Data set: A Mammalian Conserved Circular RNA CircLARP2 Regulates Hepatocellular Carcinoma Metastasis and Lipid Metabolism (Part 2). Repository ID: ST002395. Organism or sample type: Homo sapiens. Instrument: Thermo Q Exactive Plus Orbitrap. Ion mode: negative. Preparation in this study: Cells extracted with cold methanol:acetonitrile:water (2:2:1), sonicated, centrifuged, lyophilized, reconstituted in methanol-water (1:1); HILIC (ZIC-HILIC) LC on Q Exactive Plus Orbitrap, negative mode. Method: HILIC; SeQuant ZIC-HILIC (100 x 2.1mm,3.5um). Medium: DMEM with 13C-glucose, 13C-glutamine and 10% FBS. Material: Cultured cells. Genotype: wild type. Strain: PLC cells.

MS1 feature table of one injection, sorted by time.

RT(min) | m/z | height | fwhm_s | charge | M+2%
1.01 | 299.973 | 4.1e5 | 2 | - | -
1.01 | 310.002 | 1.1e6 | 2 | 1 | 3
1.01 | 164.071 | 3.5e5 | 2 | - | -
1.03 | 200.093 | 2.0e5 | 2 | - | -
1.04 | 306.991 | 1.8e5 | 2 | - | -
1.04 | 271.015 | 1.7e5 | 2 | - | -
1.04 | 187.861 | 5.0e5 | 71 | - | -
1.04 | 272.023 | 3.9e5 | 2 | 1 | -
1.04 | 307.999 | 1.9e5 | 2 | - | -
1.04 | 286.091 | 1.9e5 | 2 | - | -
1.05 | 132.868 | 5.7e5 | 8 | - | -
1.05 | 189.858 | 3.5e5 | 68 | - | -
1.05 | 204.124 | 2.6e5 | 2 | - | -
1.06 | 375.843 | 1.7e5 | 72 | - | -
1.07 | 132.868 | 4.2e5 | 4 | - | -
1.07 | 229.874 | 3.5e5 | 102 | - | -
1.09 | 297.827 | 4.0e5 | 71 | - | -
1.09 | 476.776 | 1.7e5 | 59 | - | -
1.11 | 298.835 | 2.1e5 | 61 | - | -
1.12 | 188.933 | 2.0e5 | 67 | - | -
1.13 | 144.943 | 3.0e5 | 67 | - | -
1.14 | 132.868 | 3.8e5 | 4 | - | -
1.19 | 622.128 | 1.9e5 | 31 | - | -
1.20 | 262.858 | 2.4e5 | 59 | - | -
1.20 | 614.101 | 1.8e5 | 19 | - | -
1.20 | 162.893 | 2.0e5 | 93 | - | -
1.22 | 347.104 | 3.0e5 | 3 | 1 | -
1.23 | 134.047 | 4.0e5 | 5 | - | -
1.23 | 132.868 | 3.9e5 | 9 | - | -
1.24 | 178.978 | 8.7e5 | 96 | - | -
1.24 | 145.931 | 7.9e5 | 96 | - | -
1.24 | 308.864 | 4.7e5 | 60 | - | -
1.26 | 521.774 | 1.7e5 | 60 | - | -
1.28 | 307.856 | 1.1e6 | 66 | - | -
1.28 | 263.866 | 1.8e5 | 63 | - | -
1.32 | 114.951 | 1.9e5 | 83 | - | -
1.33 | 170.941 | 2.6e5 | 76 | - | -
1.36 | 244.975 | 5.1e5 | 3 | 1 | -
1.36 | 101.061 | 2.5e5 | 3 | - | -
1.36 | 234.946 | 2.4e5 | 3 | - | -
